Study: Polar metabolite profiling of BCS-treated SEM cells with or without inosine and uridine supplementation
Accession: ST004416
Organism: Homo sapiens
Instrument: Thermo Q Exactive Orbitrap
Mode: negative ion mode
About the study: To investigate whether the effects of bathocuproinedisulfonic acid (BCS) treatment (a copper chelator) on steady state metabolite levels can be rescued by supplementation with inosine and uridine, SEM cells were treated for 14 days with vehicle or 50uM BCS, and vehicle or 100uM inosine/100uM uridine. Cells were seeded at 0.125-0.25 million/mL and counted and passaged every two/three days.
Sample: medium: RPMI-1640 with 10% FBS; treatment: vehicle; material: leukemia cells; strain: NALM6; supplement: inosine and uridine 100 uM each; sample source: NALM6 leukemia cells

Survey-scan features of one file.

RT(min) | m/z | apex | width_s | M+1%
14.36 | 503.981 | 9.0e4 | 34 | -
14.36 | 136.893 | 4.0e4 | 32 | -
14.36 | 394.999 | 3.3e4 | 41 | -
14.36 | 546.975 | 2.9e4 | 17 | -
14.36 | 155.948 | 2.7e4 | 19 | -
14.38 | 152.048 | 2.7e4 | 35 | -
14.40 | 80.965 | 5.8e5 | 11 | -
14.40 | 124.018 | 2.8e4 | 25 | -
14.42 | 194.907 | 8.9e5 | 56 | -
14.42 | 373.041 | 1.8e5 | 14 | -
14.42 | 417.067 | 6.8e4 | 57 | -
14.42 | 197.996 | 5.1e4 | 16 | -
14.42 | 394.944 | 4.4e4 | 43 | -
14.42 | 541.068 | 3.7e4 | 13 | -
14.42 | 138.943 | 2.9e4 | 14 | -
14.44 | 382.965 | 2.4e5 | 290 | -
14.44 | 151.053 | 3.7e4 | 113 | -
14.48 | 129.021 | 1.7e6 | 17 | -
14.48 | 507.062 | 8.6e4 | 34 | -
14.48 | 294.904 | 3.3e4 | 25 | -
14.48 | 127.041 | 2.9e4 | 22 | -
14.48 | 187.062 | 2.8e4 | 19 | -
14.50 | 208.935 | 7.2e4 | 63 | -
14.50 | 100.012 | 2.8e4 | 14 | -
14.50 | 132.032 | 2.8e4 | 35 | -
14.52 | 381.970 | 3.7e5 | 29 | -
14.52 | 112.990 | 2.4e5 | 18 | -
14.52 | 356.026 | 1.6e5 | 18 | 18
14.52 | 195.907 | 1.5e5 | 56 | -
14.52 | 394.938 | 6.6e4 | 53 | -
14.52 | 383.967 | 6.3e4 | 41 | -
14.52 | 225.005 | 5.0e4 | 14 | -
14.52 | 313.020 | 4.4e4 | 18 | -
14.52 | 350.861 | 4.1e4 | 49 | -
14.52 | 210.932 | 3.5e4 | 10 | -
14.52 | 184.992 | 3.0e4 | 13 | -
14.54 | 128.037 | 1.1e6 | 12 | -
14.54 | 80.965 | 5.7e5 | 5 | -
14.54 | 531.976 | 5.6e4 | 22 | -
14.54 | 124.989 | 5.3e4 | 28 | -
14.54 | 442.963 | 4.5e4 | 53 | -
14.54 | 102.020 | 3.4e4 | 35 | -
14.56 | 291.953 | 4.5e4 | 66 | -
14.56 | 494.890 | 4.4e4 | 89 | -
14.56 | 351.057 | 3.9e4 | 18 | -
14.56 | 361.041 | 3.2e4 | 16 | -
14.56 | 137.045 | 3.0e4 | 17 | -
14.56 | 468.959 | 3.0e4 | 20 | -
14.58 | 89.024 | 7.3e5 | 8 | -
14.61 | 293.997 | 3.2e4 | 55 | -
14.61 | 130.052 | 3.1e4 | 8 | -
14.63 | 394.986 | 6.8e4 | 19 | -
14.63 | 197.997 | 4.5e4 | 22 | -
14.63 | 330.980 | 3.3e4 | 25 | -
14.63 | 94.984 | 2.9e4 | 31 | -
14.65 | 196.904 | 4.4e4 | 55 | -
14.65 | 244.987 | 3.1e4 | 25 | -
14.67 | 185.988 | 8.4e5 | 29 | -
14.67 | 89.024 | 6.6e5 | 5 | -
14.67 | 396.970 | 1.4e5 | 29 | -
14.67 | 715.944 | 6.4e4 | 26 | 38
14.67 | 184.026 | 3.7e4 | 101 | -
14.67 | 593.977 | 3.1e4 | 19 | -
14.67 | 169.027 | 3.0e4 | 30 | -
14.67 | 445.062 | 3.0e4 | 11 | -
14.67 | 385.041 | 3.0e4 | 30 | -
14.67 | 366.988 | 2.8e4 | 8 | -
14.67 | 260.873 | 2.8e4 | 14 | -
14.67 | 335.026 | 2.6e4 | 19 | -
14.69 | 384.003 | 8.2e5 | 17 | 17
14.69 | 155.990 | 1.1e5 | 22 | -
14.69 | 238.892 | 3.9e4 | 26 | -
14.69 | 211.019 | 3.2e4 | 16 | -
14.69 | 159.067 | 3.0e4 | 29 | -
14.69 | 222.983 | 2.8e4 | 29 | -
14.71 | 128.037 | 1.1e6 | 11 | -
14.71 | 273.883 | 5.2e4 | 61 | -
14.71 | 428.933 | 4.1e4 | 48 | -
14.71 | 197.980 | 3.8e4 | 44 | -
14.71 | 164.985 | 3.4e4 | 47 | -
14.71 | 477.052 | 3.3e4 | 18 | -
14.71 | 317.015 | 3.3e4 | 52 | -
14.71 | 241.218 | 3.2e4 | 47 | -
14.73 | 254.982 | 1.0e6 | 17 | 7
14.73 | 141.021 | 2.8e5 | 18 | -
14.73 | 241.036 | 2.9e4 | 17 | -
14.73 | 151.041 | 2.9e4 | 24 | -
14.75 | 112.990 | 2.0e5 | 10 | -
14.75 | 275.041 | 9.6e4 | 18 | -
14.75 | 187.983 | 3.8e4 | 29 | -
14.75 | 165.032 | 3.3e4 | 11 | -
14.75 | 220.147 | 2.8e4 | 31 | -
14.75 | 258.008 | 2.7e4 | 13 | -
14.77 | 231.973 | 1.0e5 | 31 | -
14.77 | 235.122 | 3.1e4 | 49 | -
14.77 | 127.042 | 2.7e4 | 18 | -
14.79 | 298.987 | 7.5e4 | 30 | -
14.79 | 256.978 | 5.4e4 | 17 | -
14.79 | 186.991 | 4.7e4 | 32 | -
14.79 | 398.957 | 4.1e4 | 16 | -
14.79 | 305.015 | 4.0e4 | 16 | -
14.79 | 375.038 | 3.3e4 | 11 | -
14.79 | 242.961 | 3.2e4 | 23 | -
14.79 | 157.052 | 3.1e4 | 28 | -
14.79 | 228.969 | 3.0e4 | 12 | -
14.79 | 339.057 | 2.9e4 | 7 | -
14.79 | 100.004 | 2.8e4 | 8 | -
14.79 | 327.875 | 2.6e4 | 23 | -
14.81 | 570.998 | 8.3e4 | 47 | -
14.83 | 369.004 | 1.4e5 | 16 | -
14.83 | 390.031 | 7.8e4 | 18 | -
14.83 | 119.036 | 4.1e4 | 41 | -
14.83 | 260.873 | 3.8e4 | 76 | -
14.85 | 287.041 | 3.9e4 | 13 | -
14.85 | 215.014 | 2.8e4 | 19 | -
14.85 | 126.906 | 2.8e4 | 35 | -
14.87 | 479.068 | 6.1e4 | 29 | -
14.87 | 233.031 | 3.4e4 | 53 | -
14.87 | 134.975 | 2.9e4 | 10 | -
14.87 | 163.053 | 2.7e4 | 7 | -
14.87 | 178.052 | 2.7e4 | 11 | -
14.89 | 112.989 | 2.0e5 | 8 | -
14.89 | 325.014 | 4.9e4 | 18 | -
14.89 | 124.989 | 3.2e4 | 17 | -
14.89 | 380.984 | 3.1e4 | 8 | -
14.89 | 217.977 | 3.0e4 | 7 | -
14.89 | 226.182 | 2.9e4 | 41 | -
14.91 | 128.037 | 1.1e6 | 13 | -
14.91 | 89.024 | 7.3e5 | 24 | -
14.91 | 80.965 | 5.9e5 | 23 | -
14.91 | 391.034 | 3.0e4 | 25 | -
14.91 | 171.031 | 2.7e4 | 11 | -
14.93 | 410.737 | 5.5e4 | 11 | -
14.93 | 171.001 | 3.6e4 | 53 | -
14.93 | 200.009 | 2.9e4 | 7 | -
14.93 | 220.977 | 2.7e4 | 17 | -
14.95 | 503.049 | 3.5e4 | 11 | -
14.97 | 334.998 | 4.8e4 | 102 | -
14.97 | 169.989 | 4.2e4 | 32 | -
14.97 | 100.012 | 3.1e4 | 14 | -
14.97 | 124.005 | 2.9e4 | 6 | -
14.97 | 135.046 | 2.8e4 | 14 | -
14.97 | 127.053 | 2.7e4 | 30 | -
14.99 | 378.988 | 6.1e5 | 20 | 16
14.99 | 368.966 | 9.4e4 | 19 | -
14.99 | 167.019 | 3.3e4 | 10 | -
14.99 | 123.030 | 3.2e4 | 11 | -
14.99 | 185.156 | 3.1e4 | 49 | -
14.99 | 530.910 | 2.8e4 | 25 | -
15.01 | 80.965 | 6.0e5 | 13 | -
15.01 | 168.980 | 4.3e4 | 28 | -
15.01 | 244.008 | 3.7e4 | 12 | -
15.01 | 269.212 | 3.3e4 | 12 | -
15.03 | 411.021 | 4.1e4 | 14 | -
15.03 | 218.945 | 4.1e4 | 80 | -
15.03 | 183.972 | 4.1e4 | 24 | -
15.03 | 211.967 | 3.8e4 | 18 | -
15.05 | 138.021 | 6.4e5 | 11 | -
15.05 | 127.005 | 5.8e5 | 25 | -
15.05 | 212.973 | 3.3e5 | 26 | -
15.05 | 806.936 | 8.4e4 | 31 | -
15.05 | 414.951 | 7.8e4 | 31 | -
15.05 | 488.937 | 6.8e4 | 23 | -
15.05 | 220.937 | 6.0e4 | 118 | -
15.05 | 197.997 | 4.2e4 | 49 | -
15.05 | 336.328 | 4.1e4 | 10 | -
15.05 | 239.140 | 3.9e4 | 10 | -
15.05 | 552.890 | 3.7e4 | 17 | -
15.07 | 410.988 | 3.3e5 | 25 | 16
15.07 | 510.886 | 1.4e5 | 25 | 27
15.07 | 410.730 | 7.5e4 | 18 | -
15.07 | 122.992 | 7.0e4 | 48 | -
15.07 | 454.923 | 6.6e4 | 26 | -
15.07 | 319.969 | 5.1e4 | 22 | -
15.07 | 341.109 | 3.8e4 | 19 | -
15.07 | 388.952 | 3.3e4 | 16 | -
15.07 | 398.957 | 3.3e4 | 19 | -
15.07 | 322.004 | 2.8e4 | 11 | -
15.09 | 426.955 | 4.6e5 | 19 | 16
15.09 | 508.927 | 1.1e5 | 20 | -
15.09 | 275.979 | 6.3e4 | 18 | -
15.09 | 152.982 | 3.8e4 | 79 | -
15.09 | 152.997 | 3.7e4 | 22 | -
15.09 | 281.249 | 3.3e4 | 10 | -
15.11 | 322.980 | 3.2e5 | 31 | -
15.11 | 167.977 | 3.0e5 | 23 | -
15.11 | 822.931 | 2.5e5 | 18 | 34
15.11 | 102.742 | 9.2e4 | 23 | -
15.11 | 153.993 | 6.5e4 | 20 | -
15.11 | 280.903 | 4.7e4 | 46 | -
15.11 | 807.938 | 4.2e4 | 22 | -
15.11 | 121.001 | 3.9e4 | 8 | -
15.11 | 369.970 | 3.6e4 | 23 | -
15.11 | 90.028 | 3.5e4 | 96 | -
15.11 | 142.052 | 3.3e4 | 13 | -
15.11 | 226.984 | 3.2e4 | 12 | -
15.11 | 104.036 | 3.0e4 | 16 | -
15.13 | 128.037 | 1.1e6 | 26 | -
15.13 | 411.179 | 8.6e4 | 19 | -
15.13 | 292.982 | 7.9e4 | 26 | -
15.13 | 197.959 | 5.5e4 | 187 | -
15.13 | 410.745 | 5.1e4 | 12 | -
15.13 | 165.032 | 4.4e4 | 50 | -
15.13 | 215.014 | 3.2e4 | 34 | -
15.13 | 170.981 | 3.2e4 | 22 | -
15.13 | 289.029 | 2.7e4 | 18 | -
15.15 | 432.942 | 1.8e5 | 24 | -
15.15 | 410.923 | 1.1e5 | 24 | -
15.15 | 257.925 | 6.3e4 | 99 | -
15.17 | 89.024 | 7.7e5 | 7 | -
15.17 | 411.013 | 5.9e4 | 18 | -
15.17 | 126.987 | 4.2e4 | 77 | -
15.17 | 204.977 | 3.9e4 | 19 | -
15.17 | 533.059 | 3.8e4 | 20 | -
15.17 | 208.986 | 3.4e4 | 11 | -
15.17 | 152.048 | 3.2e4 | 31 | -
15.17 | 164.985 | 3.2e4 | 11 | -
15.17 | 181.993 | 3.1e4 | 14 | -
15.17 | 191.025 | 3.1e4 | 7 | -
15.17 | 198.010 | 3.1e4 | 12 | -
15.17 | 124.989 | 2.8e4 | 23 | -
15.19 | 336.898 | 1.0e5 | 141 | -
15.19 | 170.996 | 4.9e4 | 37 | -
15.19 | 410.915 | 4.3e4 | 12 | -
15.19 | 323.984 | 4.2e4 | 38 | -
15.19 | 220.147 | 3.7e4 | 19 | -
15.19 | 240.052 | 3.3e4 | 8 | -
15.19 | 136.941 | 3.3e4 | 72 | -
15.21 | 228.999 | 1.5e5 | 17 | -
15.21 | 355.042 | 4.1e4 | 12 | -
15.21 | 324.976 | 3.9e4 | 22 | -
15.21 | 135.058 | 3.7e4 | 65 | -
15.21 | 333.019 | 3.0e4 | 60 | -
15.21 | 163.053 | 2.7e4 | 14 | -
15.23 | 309.916 | 4.2e4 | 130 | -
15.25 | 89.024 | 7.4e5 | 5 | -
15.25 | 242.961 | 4.0e4 | 90 | -
15.25 | 312.894 | 3.6e4 | 28 | -
15.25 | 176.934 | 3.2e4 | 58 | -
15.25 | 337.898 | 2.6e4 | 16 | -
15.27 | 112.989 | 1.8e5 | 7 | -
15.27 | 268.046 | 5.4e4 | 32 | -
15.27 | 185.083 | 3.6e4 | 60 | -
15.27 | 241.218 | 2.8e4 | 16 | -
15.29 | 389.986 | 3.9e4 | 10 | -
15.29 | 287.005 | 3.1e4 | 19 | -
15.29 | 336.328 | 3.0e4 | 19 | -
15.31 | 80.965 | 5.5e5 | 5 | -
15.31 | 175.018 | 4.5e4 | 8 | -
15.33 | 138.021 | 6.1e5 | 33 | -
15.33 | 335.008 | 3.2e5 | 30 | 16
15.33 | 259.921 | 4.1e4 | 167 | -
15.33 | 239.141 | 3.1e4 | 14 | -
15.33 | 269.131 | 3.1e4 | 11 | -
15.35 | 298.914 | 8.3e4 | 184 | -
15.35 | 227.998 | 4.2e4 | 20 | -
15.37 | 271.987 | 6.3e5 | 16 | 10
15.37 | 112.989 | 1.8e5 | 6 | -
15.37 | 365.994 | 1.5e5 | 37 | -
15.37 | 341.109 | 2.8e4 | 31 | -
15.41 | 394.944 | 3.6e4 | 11 | -
15.43 | 241.036 | 5.1e4 | 39 | -
15.43 | 201.982 | 5.1e4 | 94 | -
15.43 | 258.894 | 3.1e4 | 31 | -
15.43 | 317.015 | 2.9e4 | 23 | -
15.43 | 354.878 | 2.8e4 | 8 | -
15.45 | 89.024 | 6.3e5 | 5 | -
15.45 | 549.932 | 8.4e4 | 29 | -
15.45 | 184.992 | 7.6e4 | 26 | -
15.45 | 358.881 | 3.8e4 | 133 | -
15.45 | 231.993 | 3.7e4 | 14 | -
15.45 | 333.010 | 3.2e4 | 37 | -
15.45 | 136.864 | 3.0e4 | 11 | -
15.47 | 127.005 | 5.0e5 | 33 | -
15.47 | 444.947 | 3.7e5 | 24 | 19
15.47 | 141.003 | 2.4e5 | 18 | -
15.47 | 444.965 | 1.5e5 | 17 | 18
15.47 | 389.047 | 6.5e4 | 16 | -
15.47 | 193.025 | 3.5e4 | 98 | -
15.47 | 138.972 | 2.8e4 | 19 | -
15.47 | 275.997 | 2.8e4 | 18 | -
15.47 | 261.025 | 2.7e4 | 13 | -
15.49 | 258.921 | 2.0e5 | 227 | -
15.49 | 245.954 | 1.0e5 | 23 | -
15.49 | 138.003 | 8.0e4 | 25 | -
15.49 | 291.953 | 3.6e4 | 86 | -
15.49 | 169.099 | 2.8e4 | 10 | -
15.49 | 501.216 | 2.7e4 | 25 | -
15.51 | 112.989 | 1.8e5 | 8 | -
15.51 | 430.863 | 2.8e4 | 8 | -
15.53 | 211.019 | 3.3e4 | 22 | -
15.53 | 143.036 | 2.8e4 | 10 | -
15.55 | 128.037 | 1.1e6 | 8 | -
15.55 | 593.977 | 5.1e4 | 54 | -
15.55 | 356.976 | 3.6e4 | 63 | -
15.55 | 159.067 | 3.4e4 | 17 | -
15.57 | 394.986 | 7.3e4 | 65 | -
15.57 | 790.941 | 5.2e4 | 35 | -
15.57 | 368.055 | 3.7e4 | 54 | -
15.57 | 394.999 | 3.2e4 | 18 | -
15.57 | 336.869 | 3.0e4 | 22 | -
15.57 | 206.031 | 2.7e4 | 10 | -
15.59 | 359.026 | 8.3e4 | 18 | -
15.59 | 427.957 | 3.0e4 | 17 | -
15.59 | 782.962 | 2.9e4 | 12 | -
15.59 | 100.012 | 2.8e4 | 35 | -
15.59 | 94.984 | 2.7e4 | 17 | -
15.61 | 390.473 | 7.3e4 | 20 | -
15.61 | 408.004 | 5.5e4 | 19 | -
15.61 | 485.134 | 4.0e4 | 76 | -
15.61 | 288.975 | 3.4e4 | 135 | -
15.61 | 224.057 | 2.8e4 | 40 | -
15.63 | 185.970 | 4.4e4 | 35 | -
15.63 | 244.994 | 3.8e4 | 10 | -
15.63 | 187.026 | 3.8e4 | 36 | -
15.65 | 247.987 | 1.6e5 | 31 | -
15.65 | 372.971 | 1.4e5 | 75 | 19
15.65 | 570.998 | 1.1e5 | 64 | -
15.65 | 74.994 | 6.4e4 | 119 | -
15.65 | 328.031 | 3.4e4 | 22 | -
15.67 | 89.024 | 6.8e5 | 14 | -
15.67 | 389.475 | 3.9e5 | 27 | -
15.67 | 779.962 | 3.2e5 | 29 | 34
15.67 | 340.204 | 5.8e4 | 75 | -
15.67 | 394.944 | 5.6e4 | 29 | -
15.67 | 550.919 | 3.5e4 | 80 | -
15.67 | 340.955 | 3.4e4 | 18 | -
15.67 | 174.938 | 3.3e4 | 23 | -
15.67 | 201.005 | 2.7e4 | 28 | -
15.69 | 277.943 | 2.5e5 | 76 | -
15.69 | 367.052 | 1.9e5 | 86 | -
15.69 | 394.938 | 7.7e4 | 118 | -
15.69 | 352.014 | 4.3e4 | 29 | -
15.69 | 371.975 | 4.0e4 | 65 | -
15.69 | 801.943 | 3.4e4 | 31 | -
15.69 | 176.934 | 3.3e4 | 100 | -
15.69 | 135.946 | 3.2e4 | 88 | -
15.69 | 354.879 | 3.1e4 | 23 | -
15.69 | 169.027 | 3.0e4 | 57 | -
15.69 | 200.009 | 3.0e4 | 48 | -
15.69 | 181.993 | 2.6e4 | 20 | -
15.71 | 427.940 | 4.8e4 | 66 | -
15.71 | 170.997 | 3.5e4 | 20 | -
15.71 | 586.993 | 3.2e4 | 63 | -
15.73 | 128.037 | 1.0e6 | 16 | -
15.73 | 389.976 | 1.4e5 | 19 | -
15.73 | 398.957 | 3.0e4 | 33 | -
15.73 | 492.864 | 2.8e4 | 17 | -
15.73 | 394.930 | 2.8e4 | 19 | -
15.75 | 396.970 | 1.5e5 | 23 | -
15.75 | 192.912 | 5.1e4 | 68 | -
15.75 | 184.962 | 5.0e4 | 43 | -
15.75 | 607.938 | 4.7e4 | 114 | -
15.75 | 258.894 | 2.8e4 | 10 | -
15.77 | 89.024 | 7.1e5 | 7 | -
15.77 | 781.960 | 7.0e4 | 27 | -
15.77 | 174.963 | 3.6e4 | 48 | -
15.77 | 337.041 | 2.8e4 | 25 | -
15.79 | 80.965 | 5.8e5 | 12 | -
15.79 | 350.861 | 5.0e4 | 88 | -
15.79 | 273.942 | 3.9e4 | 39 | -
15.79 | 312.894 | 3.1e4 | 31 | -
15.79 | 173.083 | 3.1e4 | 37 | -
15.79 | 157.052 | 3.0e4 | 35 | -
15.79 | 154.063 | 2.7e4 | 27 | -
15.79 | 322.004 | 2.7e4 | 39 | -
15.81 | 129.021 | 1.5e6 | 54 | -
15.81 | 363.977 | 1.1e6 | 22 | 13
15.81 | 112.990 | 2.0e5 | 55 | -
15.83 | 405.031 | 1.2e5 | 18 | -
15.83 | 499.149 | 3.9e4 | 81 | -
15.85 | 385.062 | 5.1e4 | 72 | -
15.85 | 370.024 | 4.0e4 | 20 | -
15.85 | 124.989 | 3.4e4 | 36 | -
15.87 | 353.975 | 5.4e4 | 23 | -
15.87 | 211.019 | 3.7e4 | 36 | -
15.87 | 428.933 | 3.6e4 | 81 | -
15.87 | 572.001 | 3.4e4 | 75 | -
15.87 | 206.031 | 2.9e4 | 20 | -
15.89 | 314.886 | 8.4e4 | 87 | -
15.89 | 430.864 | 3.7e4 | 30 | -
15.89 | 314.006 | 3.5e4 | 60 | -
15.89 | 189.041 | 3.0e4 | 93 | -
15.89 | 293.997 | 3.0e4 | 81 | -
15.89 | 123.058 | 2.7e4 | 19 | -
15.91 | 337.998 | 4.5e4 | 22 | -
15.91 | 414.845 | 2.9e4 | 31 | -
15.93 | 172.831 | 4.4e4 | 10 | -
15.95 | 330.980 | 3.7e4 | 39 | -
15.97 | 128.037 | 1.0e6 | 6 | -
15.97 | 196.904 | 4.6e4 | 77 | -
15.99 | 381.988 | 9.6e5 | 22 | 16
15.99 | 195.907 | 1.3e5 | 104 | -
15.99 | 171.014 | 3.1e4 | 33 | -
15.99 | 264.899 | 2.9e4 | 41 | -
16.01 | 396.970 | 1.5e5 | 31 | -
16.01 | 207.013 | 4.8e4 | 74 | -
16.03 | 96.960 | 6.1e5 | 51 | -
16.03 | 222.983 | 3.3e4 | 108 | -
16.03 | 217.977 | 2.9e4 | 29 | -
